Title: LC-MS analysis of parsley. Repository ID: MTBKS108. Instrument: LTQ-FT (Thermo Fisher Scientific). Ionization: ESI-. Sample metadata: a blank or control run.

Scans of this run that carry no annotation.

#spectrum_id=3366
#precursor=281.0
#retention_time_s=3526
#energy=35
Product m/z | height
----- | -----
265.1 | 78
263.1 | 100
261.1 | 6
244.7 | 4
239.3 | 7
237.1 | 94
235.9 | 5
235.0 | 7
220.2 | 3
219.6 | 2
214.2 | 2
213.3 | 7
209.2 | 3
193.1 | 11
181.2 | 3
178.9 | 7
143.4 | 2
132.9 | 3
124.1 | 5
113.1 | 5
96.9 | 3
87.1 | 5
END

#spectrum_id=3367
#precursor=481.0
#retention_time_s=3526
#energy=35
Product m/z | height
----- | -----
463.1 | 82
443.0 | 41
437.3 | 51
436.5 | 53
435.1 | 50
434.2 | 41
431.3 | 54
421.2 | 45
419.2 | 33
393.8 | 44
374.8 | 51
353.1 | 33
350.8 | 66
342.7 | 33
333.1 | 45
331.0 | 73
325.6 | 59
281.0 | 100
245.0 | 39
231.3 | 35
182.5 | 39
169.1 | 59
END

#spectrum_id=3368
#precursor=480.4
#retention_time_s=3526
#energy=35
Product m/z | height
----- | -----
471.3 | 16
462.3 | 44
460.0 | 37
444.2 | 43
436.1 | 67
434.9 | 34
434.2 | 76
420.3 | 20
419.4 | 22
412.4 | 10
408.0 | 22
395.8 | 10
395.1 | 19
392.7 | 37
383.3 | 29
378.3 | 17
331.2 | 100
295.3 | 14
281.0 | 33
268.5 | 10
233.8 | 10
169.0 | 32
END

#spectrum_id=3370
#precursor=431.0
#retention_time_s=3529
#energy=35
Product m/z | height
----- | -----
413.4 | 68
412.5 | 96
399.0 | 27
397.1 | 31
395.3 | 27
387.2 | 80
386.5 | 29
385.0 | 78
372.9 | 51
368.6 | 24
341.0 | 25
328.6 | 42
327.3 | 21
299.4 | 27
287.3 | 24
283.3 | 21
281.1 | 100
271.0 | 23
226.1 | 27
141.2 | 23
138.6 | 33
137.2 | 59
END

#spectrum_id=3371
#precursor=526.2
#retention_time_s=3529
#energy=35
Product m/z | height
----- | -----
508.3 | 100
506.2 | 23
499.0 | 84
490.4 | 50
483.4 | 21
482.4 | 68
480.2 | 51
464.5 | 19
463.2 | 24
462.4 | 39
458.4 | 38
455.4 | 35
453.0 | 73
450.8 | 52
438.2 | 24
422.2 | 39
381.2 | 28
363.1 | 39
316.5 | 48
270.2 | 22
192.6 | 15
END

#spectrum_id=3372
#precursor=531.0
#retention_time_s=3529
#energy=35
Product m/z | height
----- | -----
521.8 | 30
515.4 | 22
512.3 | 27
511.1 | 12
503.0 | 9
495.3 | 10
487.2 | 22
486.3 | 25
484.9 | 71
463.0 | 10
447.0 | 9
445.2 | 15
438.9 | 26
381.3 | 9
371.5 | 9
367.1 | 10
345.1 | 20
331.1 | 100
325.3 | 19
301.2 | 12
280.9 | 60
277.2 | 33
END

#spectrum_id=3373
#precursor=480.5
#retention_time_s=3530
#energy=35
Product m/z | height
----- | -----
462.8 | 92
462.2 | 77
443.9 | 43
437.2 | 41
434.2 | 100
420.2 | 22
419.3 | 53
414.2 | 25
413.1 | 31
405.9 | 35
384.0 | 15
373.4 | 15
370.0 | 23
356.8 | 16
352.6 | 20
331.1 | 67
281.2 | 32
279.2 | 18
230.8 | 15
226.3 | 16
218.8 | 31
169.1 | 51
END

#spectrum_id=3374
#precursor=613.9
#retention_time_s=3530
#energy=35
Product m/z | height
----- | -----
596.5 | 19
595.8 | 50
594.3 | 26
593.6 | 65
590.2 | 19
577.6 | 50
570.3 | 54
567.4 | 100
555.1 | 16
515.3 | 40
509.8 | 27
509.1 | 38
483.5 | 39
468.9 | 31
441.1 | 28
438.9 | 43
407.4 | 12
394.0 | 30
333.9 | 33
333.3 | 11
325.3 | 22
275.1 | 15
END

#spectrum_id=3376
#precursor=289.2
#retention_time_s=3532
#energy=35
Product m/z | height
----- | -----
273.3 | 1
271.3 | 100
262.0 | 1
261.2 | 1
244.9 | 2
227.2 | 4
217.1 | 1
175.1 | 2
END

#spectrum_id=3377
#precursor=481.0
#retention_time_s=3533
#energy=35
Product m/z | height
----- | -----
481.2 | 20
465.5 | 23
463.1 | 55
462.3 | 22
461.1 | 35
444.9 | 23
444.3 | 32
441.0 | 24
437.3 | 54
436.2 | 21
435.4 | 30
434.7 | 100
413.1 | 24
409.6 | 28
385.1 | 22
369.6 | 27
366.9 | 23
301.4 | 25
281.1 | 27
252.9 | 34
245.2 | 31
200.3 | 28
END

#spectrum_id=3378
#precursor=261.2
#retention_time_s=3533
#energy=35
Product m/z | height
----- | -----
245.2 | 2
243.2 | 100
217.0 | 1
215.0 | 4
END

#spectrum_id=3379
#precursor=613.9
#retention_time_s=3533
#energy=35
Product m/z | height
----- | -----
595.9 | 28
595.2 | 70
593.2 | 40
581.4 | 11
579.0 | 6
577.9 | 17
569.7 | 74
568.2 | 85
567.2 | 100
553.3 | 9
545.8 | 29
530.1 | 14
529.2 | 7
504.9 | 55
481.8 | 46
456.4 | 10
442.1 | 10
406.3 | 16
356.1 | 10
311.4 | 10
275.1 | 19
243.2 | 27
END

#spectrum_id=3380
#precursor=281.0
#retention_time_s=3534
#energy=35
Product m/z | height
----- | -----
281.0 | 3
276.8 | 2
268.7 | 3
265.0 | 100
263.1 | 39
261.8 | 2
261.1 | 3
253.3 | 1
251.2 | 5
249.0 | 4
239.2 | 3
237.6 | 2
237.0 | 62
235.0 | 3
223.2 | 6
212.9 | 3
195.1 | 2
177.0 | 2
165.4 | 2
134.8 | 2
END

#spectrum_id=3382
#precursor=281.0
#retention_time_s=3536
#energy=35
Product m/z | height
----- | -----
281.0 | 3
277.2 | 2
266.3 | 1
265.0 | 100
263.1 | 61
260.9 | 3
251.2 | 2
248.9 | 2
237.8 | 3
237.1 | 65
235.2 | 7
225.2 | 5
221.3 | 4
218.9 | 4
199.3 | 2
196.0 | 2
193.1 | 5
171.2 | 1
125.3 | 1
96.9 | 3
END

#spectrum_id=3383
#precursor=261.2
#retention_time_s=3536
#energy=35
Product m/z | height
----- | -----
261.3 | 2
245.3 | 2
243.2 | 100
241.1 | 1
233.1 | 1
217.1 | 3
214.9 | 1
END

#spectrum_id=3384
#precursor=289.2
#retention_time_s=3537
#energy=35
Product m/z | height
----- | -----
273.3 | 4
271.3 | 100
269.0 | 2
261.9 | 1
245.1 | 2
127.3 | 1
END

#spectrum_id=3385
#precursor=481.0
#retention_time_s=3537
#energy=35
Product m/z | height
----- | -----
463.4 | 100
462.5 | 37
461.0 | 31
437.8 | 13
436.6 | 28
435.6 | 30
434.9 | 57
420.1 | 22
406.8 | 25
385.1 | 29
354.1 | 27
350.2 | 23
331.3 | 22
315.2 | 26
289.2 | 19
281.0 | 34
265.3 | 16
235.1 | 19
219.1 | 22
213.0 | 13
181.1 | 15
168.8 | 19
END

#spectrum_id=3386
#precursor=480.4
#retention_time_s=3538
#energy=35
Product m/z | height
----- | -----
480.1 | 15
471.5 | 9
463.3 | 15
462.2 | 26
460.7 | 43
444.0 | 32
436.1 | 13
434.0 | 100
420.2 | 20
416.4 | 11
413.2 | 10
411.3 | 10
391.9 | 19
360.3 | 15
331.0 | 10
329.2 | 23
311.4 | 12
281.0 | 36
227.2 | 10
219.8 | 15
218.9 | 32
169.2 | 19
END

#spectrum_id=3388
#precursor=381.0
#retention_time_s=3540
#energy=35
Product m/z | height
----- | -----
363.9 | 14
363.3 | 100
362.3 | 89
361.2 | 69
345.3 | 23
338.2 | 14
337.0 | 45
335.9 | 43
335.2 | 57
321.1 | 13
318.2 | 23
313.3 | 31
293.2 | 12
292.4 | 21
284.8 | 24
281.4 | 16
270.1 | 19
227.1 | 31
187.1 | 16
169.2 | 32
146.5 | 13
119.0 | 17
END

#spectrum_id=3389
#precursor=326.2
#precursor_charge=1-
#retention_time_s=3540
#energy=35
Product m/z | height
----- | -----
326.3 | 33
316.7 | 1
308.1 | 4
307.2 | 2
283.3 | 4
282.0 | 3
268.2 | 1
262.2 | 3
253.2 | 3
239.2 | 4
238.3 | 2
226.2 | 2
215.2 | 3
199.1 | 7
198.0 | 12
197.0 | 4
186.1 | 2
185.0 | 8
184.0 | 35
183.0 | 100
171.0 | 3
170.1 | 3
END

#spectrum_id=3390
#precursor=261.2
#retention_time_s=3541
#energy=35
Product m/z | height
----- | -----
243.2 | 100
217.0 | 1
END

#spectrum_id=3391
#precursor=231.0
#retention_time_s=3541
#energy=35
Product m/z | height
----- | -----
230.8 | 14
213.1 | 100
212.2 | 3
211.1 | 6
201.7 | 3
192.8 | 5
187.2 | 12
185.0 | 5
172.2 | 3
168.9 | 33
158.9 | 4
143.1 | 11
137.3 | 4
107.1 | 10
75.0 | 4
END

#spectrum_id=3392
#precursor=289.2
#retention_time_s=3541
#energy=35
Product m/z | height
----- | -----
273.4 | 1
271.3 | 100
245.2 | 3
227.2 | 2
END

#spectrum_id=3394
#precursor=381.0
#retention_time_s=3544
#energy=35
Product m/z | height
----- | -----
365.1 | 10
364.1 | 21
363.1 | 11
362.3 | 100
361.1 | 16
344.5 | 12
343.3 | 10
342.3 | 30
337.4 | 10
336.6 | 68
335.1 | 66
333.8 | 21
333.1 | 16
331.4 | 25
319.5 | 23
313.0 | 14
310.1 | 12
269.1 | 11
268.3 | 13
223.1 | 14
201.1 | 15
169.2 | 10
END

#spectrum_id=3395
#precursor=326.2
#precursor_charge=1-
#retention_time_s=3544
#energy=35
Product m/z | height
----- | -----
326.3 | 21
309.2 | 3
308.2 | 6
307.3 | 6
298.3 | 2
285.6 | 3
283.0 | 4
281.9 | 5
261.2 | 6
254.2 | 2
239.1 | 2
227.1 | 2
225.1 | 2
199.2 | 7
198.1 | 12
197.0 | 6
185.1 | 12
184.0 | 26
182.9 | 100
171.9 | 2
170.9 | 3
169.9 | 6
END

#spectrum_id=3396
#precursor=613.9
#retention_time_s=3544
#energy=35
Product m/z | height
----- | -----
597.4 | 26
596.1 | 21
595.5 | 100
594.2 | 44
579.1 | 41
570.7 | 20
568.2 | 83
567.1 | 27
556.1 | 46
555.2 | 24
554.6 | 33
546.1 | 20
509.1 | 51
471.1 | 31
433.5 | 29
424.1 | 43
403.4 | 59
364.8 | 25
317.0 | 22
310.1 | 49
269.1 | 26
231.2 | 51
END

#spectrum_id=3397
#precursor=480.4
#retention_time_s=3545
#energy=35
Product m/z | height
----- | -----
452.4 | 73
448.6 | 100
444.1 | 72
443.0 | 35
436.1 | 36
434.2 | 35
431.9 | 26
421.9 | 19
415.4 | 34
412.9 | 22
395.1 | 23
387.0 | 34
384.3 | 21
379.9 | 33
347.4 | 25
335.1 | 50
331.2 | 21
281.0 | 79
248.0 | 22
219.3 | 45
213.0 | 20
169.2 | 33
END

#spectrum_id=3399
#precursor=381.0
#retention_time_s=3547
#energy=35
Product m/z | height
----- | -----
365.5 | 17
363.4 | 79
362.3 | 41
360.7 | 20
350.3 | 10
343.3 | 22
341.1 | 20
339.2 | 20
337.2 | 100
336.3 | 22
335.3 | 39
334.5 | 19
316.5 | 12
314.1 | 10
313.3 | 11
283.2 | 22
282.1 | 19
277.2 | 11
271.4 | 26
241.0 | 15
231.1 | 15
119.0 | 18
END

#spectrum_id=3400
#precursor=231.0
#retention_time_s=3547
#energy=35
Product m/z | height
----- | -----
215.4 | 11
213.1 | 100
203.0 | 6
201.0 | 6
195.0 | 11
187.2 | 22
186.4 | 17
184.8 | 12
175.3 | 6
173.0 | 11
171.2 | 8
169.1 | 5
159.2 | 3
153.4 | 5
151.2 | 4
113.2 | 2
83.1 | 5
END

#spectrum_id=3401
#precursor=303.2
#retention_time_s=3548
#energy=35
Product m/z | height
----- | -----
285.3 | 100
283.0 | 2
267.3 | 5
261.2 | 4
259.1 | 9
258.0 | 1
256.9 | 6
241.1 | 2
229.4 | 1
215.2 | 1
END

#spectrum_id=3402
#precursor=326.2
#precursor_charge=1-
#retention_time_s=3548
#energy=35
Product m/z | height
----- | -----
326.3 | 30
311.0 | 7
308.8 | 3
307.9 | 7
296.9 | 2
283.3 | 2
282.2 | 9
280.2 | 3
262.5 | 5
261.7 | 8
255.2 | 3
242.2 | 2
225.2 | 6
200.0 | 4
199.1 | 3
198.0 | 13
197.1 | 3
185.1 | 14
184.0 | 36
183.0 | 100
171.0 | 3
170.1 | 8
END

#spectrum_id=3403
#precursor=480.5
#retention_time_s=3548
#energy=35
Product m/z | height
----- | -----
463.4 | 20
462.3 | 100
451.9 | 13
443.2 | 40
439.9 | 30
436.4 | 20
434.1 | 83
422.3 | 25
417.5 | 32
416.7 | 14
395.1 | 38
388.0 | 14
370.3 | 18
355.2 | 12
333.9 | 78
331.1 | 45
326.3 | 13
281.2 | 99
269.2 | 13
248.4 | 43
219.1 | 31
168.9 | 50
END

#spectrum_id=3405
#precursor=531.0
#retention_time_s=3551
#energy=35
Product m/z | height
----- | -----
513.0 | 100
511.3 | 8
494.4 | 22
491.1 | 8
486.8 | 61
485.8 | 22
484.8 | 34
480.9 | 12
477.0 | 10
469.5 | 14
443.0 | 35
442.1 | 11
438.9 | 12
434.4 | 13
381.3 | 43
353.2 | 15
347.1 | 10
330.9 | 21
284.9 | 28
268.9 | 9
219.0 | 32
165.2 | 11
END

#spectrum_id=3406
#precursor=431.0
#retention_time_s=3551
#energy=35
Product m/z | height
----- | -----
421.9 | 22
413.2 | 100
412.3 | 19
411.3 | 12
391.1 | 14
390.2 | 15
387.7 | 38
386.8 | 53
385.3 | 81
384.4 | 46
373.2 | 13
368.6 | 10
350.1 | 16
348.2 | 11
343.1 | 17
335.1 | 22
325.4 | 19
313.3 | 11
288.2 | 11
281.1 | 37
169.1 | 28
126.2 | 14
END

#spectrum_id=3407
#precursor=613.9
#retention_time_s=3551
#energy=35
Product m/z | height
----- | -----
603.7 | 49
597.5 | 49
596.2 | 100
595.4 | 20
594.6 | 71
593.5 | 24
587.1 | 59
578.2 | 45
574.0 | 24
568.3 | 26
554.2 | 74
541.2 | 21
523.2 | 36
511.3 | 20
480.9 | 39
473.5 | 24
455.2 | 43
425.1 | 31
358.2 | 27
333.4 | 19
327.2 | 43
226.9 | 33
END

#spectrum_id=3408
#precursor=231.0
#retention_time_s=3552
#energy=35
Product m/z | height
----- | -----
231.0 | 2
215.0 | 16
213.2 | 100
212.5 | 23
191.1 | 10
187.0 | 24
184.9 | 17
181.0 | 4
171.4 | 3
169.1 | 15
168.1 | 10
166.8 | 4
159.3 | 2
157.1 | 6
151.3 | 10
144.1 | 2
140.9 | 4
125.1 | 2
END

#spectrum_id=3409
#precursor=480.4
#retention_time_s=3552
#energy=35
Product m/z | height
----- | -----
462.2 | 16
461.0 | 19
453.0 | 17
443.9 | 29
437.4 | 5
436.3 | 32
435.4 | 15
434.0 | 100
422.1 | 5
421.3 | 5
418.3 | 6
412.4 | 30
400.8 | 7
392.5 | 7
388.6 | 5
332.4 | 9
331.1 | 24
291.1 | 5
281.1 | 38
211.8 | 8
195.7 | 12
168.9 | 5
END

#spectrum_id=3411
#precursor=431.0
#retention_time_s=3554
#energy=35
Product m/z | height
----- | -----
431.2 | 19
416.0 | 24
413.3 | 100
412.4 | 23
411.1 | 26
403.2 | 31
402.1 | 16
401.3 | 38
393.3 | 39
391.1 | 23
387.0 | 43
385.9 | 12
385.2 | 74
371.4 | 49
367.1 | 27
358.4 | 18
320.3 | 23
299.0 | 15
297.4 | 15
281.0 | 60
168.9 | 44
157.0 | 16
END

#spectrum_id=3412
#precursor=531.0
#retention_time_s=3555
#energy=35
Product m/z | height
----- | -----
513.3 | 100
498.5 | 20
495.2 | 78
494.4 | 42
492.9 | 22
485.8 | 51
471.5 | 25
470.8 | 28
468.4 | 49
467.1 | 80
457.8 | 26
456.1 | 37
443.5 | 31
439.2 | 24
435.8 | 24
418.4 | 28
381.0 | 92
373.2 | 31
331.2 | 24
323.0 | 25
305.6 | 22
281.0 | 49
END

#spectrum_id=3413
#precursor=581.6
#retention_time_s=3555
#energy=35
Product m/z | height
----- | -----
579.9 | 35
563.8 | 100
562.8 | 44
536.8 | 48
536.0 | 20
535.0 | 36
522.6 | 29
519.5 | 14
513.3 | 21
496.9 | 30
481.1 | 15
468.5 | 17
457.3 | 17
440.1 | 15
430.1 | 17
407.0 | 13
405.4 | 34
389.3 | 22
380.8 | 12
345.0 | 17
319.0 | 87
241.4 | 15
END

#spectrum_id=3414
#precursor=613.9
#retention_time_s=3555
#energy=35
Product m/z | height
----- | -----
604.7 | 100
593.7 | 80
581.5 | 56
568.3 | 45
567.3 | 38
526.0 | 34
525.2 | 98
523.1 | 14
501.6 | 13
496.9 | 16
490.3 | 13
479.4 | 33
475.1 | 19
451.5 | 37
411.4 | 16
339.9 | 42
299.2 | 23
283.0 | 70
END

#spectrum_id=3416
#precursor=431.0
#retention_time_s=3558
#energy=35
Product m/z | height
----- | -----
413.2 | 100
411.9 | 43
411.0 | 27
402.9 | 13
399.4 | 21
395.3 | 60
393.3 | 27
391.2 | 21
387.2 | 58
386.4 | 47
385.2 | 87
384.2 | 31
371.1 | 13
366.7 | 16
362.9 | 14
359.3 | 40
356.9 | 16
343.1 | 14
284.2 | 13
253.3 | 14
217.2 | 20
168.9 | 43
END

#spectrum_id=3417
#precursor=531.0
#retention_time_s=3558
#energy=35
Product m/z | height
----- | -----
530.8 | 17
512.6 | 19
497.3 | 10
496.5 | 12
494.4 | 28
485.3 | 26
483.9 | 16
470.0 | 19
469.0 | 12
463.3 | 10
457.9 | 9
434.4 | 17
427.7 | 11
399.1 | 9
381.1 | 100
373.5 | 10
344.3 | 13
343.4 | 18
337.4 | 10
331.1 | 14
281.0 | 31
199.2 | 17
END

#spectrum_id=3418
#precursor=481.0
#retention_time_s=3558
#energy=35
Product m/z | height
----- | -----
463.4 | 15
462.6 | 53
461.5 | 36
459.2 | 58
445.2 | 100
443.2 | 15
441.1 | 38
437.4 | 69
436.5 | 31
435.4 | 66
434.3 | 36
421.3 | 29
417.0 | 16
401.3 | 37
389.0 | 15
331.1 | 30
320.2 | 14
305.0 | 17
281.0 | 70
269.1 | 27
245.1 | 16
219.1 | 20
END

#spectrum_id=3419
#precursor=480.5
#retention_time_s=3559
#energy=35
Product m/z | height
----- | -----
470.8 | 43
463.3 | 39
462.1 | 60
461.0 | 38
460.1 | 33
444.7 | 45
443.8 | 22
439.9 | 21
435.9 | 79
415.0 | 31
401.2 | 19
394.0 | 24
384.3 | 27
375.0 | 21
331.0 | 16
311.0 | 28
281.0 | 100
274.1 | 24
265.8 | 14
219.2 | 77
195.1 | 25
169.3 | 14
END

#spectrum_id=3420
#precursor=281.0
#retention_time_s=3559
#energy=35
Product m/z | height
----- | -----
266.1 | 5
265.1 | 100
263.3 | 54
261.2 | 8
253.4 | 6
238.8 | 1
238.2 | 4
237.1 | 58
235.2 | 9
221.2 | 4
219.0 | 5
213.3 | 3
193.4 | 3
152.9 | 1
END

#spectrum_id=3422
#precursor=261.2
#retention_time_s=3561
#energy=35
Product m/z | height
----- | -----
245.2 | 2
243.2 | 100
233.1 | 2
214.8 | 2
END

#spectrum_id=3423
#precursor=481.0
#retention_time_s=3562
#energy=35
Product m/z | height
----- | -----
471.8 | 22
464.9 | 9
463.4 | 100
445.1 | 14
443.1 | 19
437.9 | 9
437.1 | 46
435.8 | 17
434.8 | 60
417.4 | 22
413.2 | 21
345.2 | 17
337.9 | 9
331.3 | 31
281.1 | 57
276.1 | 10
264.1 | 11
242.9 | 9
219.0 | 22
202.8 | 9
169.0 | 38
153.2 | 10
END

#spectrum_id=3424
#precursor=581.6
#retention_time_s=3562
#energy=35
Product m/z | height
----- | -----
564.6 | 86
563.5 | 61
561.2 | 31
550.7 | 20
549.2 | 33
545.3 | 31
543.1 | 38
538.2 | 16
535.6 | 95
534.8 | 100
513.5 | 42
511.0 | 23
503.0 | 74
501.4 | 28
464.2 | 20
447.6 | 28
433.1 | 26
432.1 | 18
419.2 | 18
269.2 | 24
263.4 | 23
169.0 | 44
END

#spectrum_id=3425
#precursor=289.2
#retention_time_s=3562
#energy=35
Product m/z | height
----- | -----
273.4 | 3
271.3 | 100
245.1 | 3
227.2 | 2
END

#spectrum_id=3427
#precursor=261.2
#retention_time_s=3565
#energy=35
Product m/z | height
----- | -----
245.2 | 3
243.2 | 100
217.1 | 2
END

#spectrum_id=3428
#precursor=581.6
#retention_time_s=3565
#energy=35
Product m/z | height
----- | -----
563.1 | 100
554.1 | 68
539.1 | 48
536.9 | 27
535.1 | 44
527.5 | 25
523.3 | 71
521.1 | 37
518.6 | 51
501.8 | 30
494.1 | 41
485.9 | 51
465.5 | 32
435.1 | 78
431.0 | 19
409.1 | 82
381.2 | 28
331.1 | 48
320.9 | 54
317.3 | 24
269.2 | 35
170.2 | 23
END

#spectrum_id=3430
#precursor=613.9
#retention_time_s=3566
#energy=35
Product m/z | height
----- | -----
596.4 | 21
595.5 | 45
594.6 | 15
593.5 | 100
591.2 | 58
585.9 | 30
569.9 | 46
569.1 | 11
567.7 | 88
559.4 | 16
555.3 | 11
554.6 | 26
550.2 | 13
546.2 | 25
541.9 | 11
524.0 | 10
519.9 | 17
518.2 | 13
513.2 | 30
424.6 | 9
371.3 | 10
223.7 | 8
END

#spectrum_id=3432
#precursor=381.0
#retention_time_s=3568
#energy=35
Product m/z | height
----- | -----
363.1 | 100
362.3 | 75
361.4 | 41
360.3 | 17
346.3 | 8
340.8 | 7
337.1 | 69
336.3 | 18
335.3 | 47
319.3 | 60
318.2 | 8
313.3 | 12
309.1 | 8
297.2 | 24
295.0 | 17
291.0 | 8
283.4 | 11
279.2 | 16
265.1 | 21
256.9 | 13
221.2 | 17
167.1 | 16
END

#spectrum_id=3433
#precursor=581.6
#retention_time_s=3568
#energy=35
Product m/z | height
----- | -----
571.9 | 25
563.2 | 45
549.6 | 22
545.2 | 33
543.2 | 16
535.5 | 100
523.3 | 41
519.3 | 22
512.8 | 26
508.9 | 22
493.7 | 16
490.9 | 16
485.1 | 15
435.7 | 59
431.2 | 19
395.1 | 17
386.0 | 17
381.1 | 37
373.2 | 28
338.8 | 20
331.1 | 28
215.1 | 19
END

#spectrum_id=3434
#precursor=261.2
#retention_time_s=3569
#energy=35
Product m/z | height
----- | -----
245.2 | 3
243.2 | 100
217.0 | 2
214.8 | 1
END

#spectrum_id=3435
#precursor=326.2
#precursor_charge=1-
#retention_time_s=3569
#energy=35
Product m/z | height
----- | -----
326.3 | 34
309.5 | 2
308.1 | 4
307.5 | 2
290.3 | 2
283.1 | 6
281.9 | 3
268.3 | 3
266.0 | 2
263.3 | 2
261.5 | 4
254.1 | 3
251.8 | 2
212.2 | 3
211.1 | 2
202.7 | 2
200.2 | 4
199.1 | 5
198.1 | 9
185.1 | 18
184.0 | 32
183.0 | 100
END

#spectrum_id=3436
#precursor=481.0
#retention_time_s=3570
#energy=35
Product m/z | height
----- | -----
481.1 | 22
463.2 | 100
461.3 | 34
460.3 | 29
445.1 | 76
442.2 | 25
437.3 | 74
436.2 | 41
435.3 | 88
433.3 | 40
429.6 | 29
412.9 | 29
404.4 | 46
400.4 | 25
381.3 | 25
377.2 | 33
364.4 | 34
359.3 | 38
331.1 | 31
310.9 | 40
245.1 | 23
166.9 | 36
END

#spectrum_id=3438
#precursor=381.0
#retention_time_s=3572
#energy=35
Product m/z | height
----- | -----
363.3 | 55
362.6 | 100
361.1 | 13
350.4 | 11
348.6 | 12
345.0 | 22
339.1 | 8
337.0 | 23
335.3 | 22
334.4 | 22
321.6 | 23
285.2 | 23
277.2 | 21
275.3 | 22
267.5 | 8
252.5 | 13
250.1 | 7
249.3 | 20
241.2 | 12
237.3 | 8
230.9 | 12
149.2 | 7
END

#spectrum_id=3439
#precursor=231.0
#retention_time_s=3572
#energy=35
Product m/z | height
----- | -----
213.0 | 100
211.6 | 8
191.1 | 4
187.1 | 47
185.3 | 9
171.3 | 3
169.3 | 6
167.0 | 5
151.3 | 4
143.1 | 10
125.0 | 8
END

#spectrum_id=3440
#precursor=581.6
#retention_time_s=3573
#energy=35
Product m/z | height
----- | -----
575.5 | 26
563.7 | 99
562.3 | 30
553.7 | 38
541.2 | 21
538.4 | 22
536.8 | 70
535.1 | 100
521.2 | 18
519.3 | 43
517.3 | 47
501.1 | 32
496.2 | 18
455.0 | 28
453.1 | 20
415.2 | 18
327.0 | 23
306.1 | 20
299.0 | 36
267.1 | 62
218.0 | 17
169.1 | 71
END

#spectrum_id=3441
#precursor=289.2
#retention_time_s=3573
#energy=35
Product m/z | height
----- | -----
273.2 | 2
271.2 | 100
245.1 | 1
243.1 | 1
END

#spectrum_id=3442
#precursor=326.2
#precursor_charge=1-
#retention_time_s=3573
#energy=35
Product m/z | height
----- | -----
326.3 | 22
308.1 | 3
298.3 | 3
290.5 | 2
283.0 | 6
282.3 | 9
281.1 | 4
280.0 | 3
262.4 | 4
261.3 | 4
254.2 | 7
240.0 | 2
239.2 | 5
228.0 | 2
225.1 | 2
199.0 | 3
198.2 | 8
197.1 | 7
185.1 | 9
184.1 | 25
183.0 | 100
170.0 | 2
END
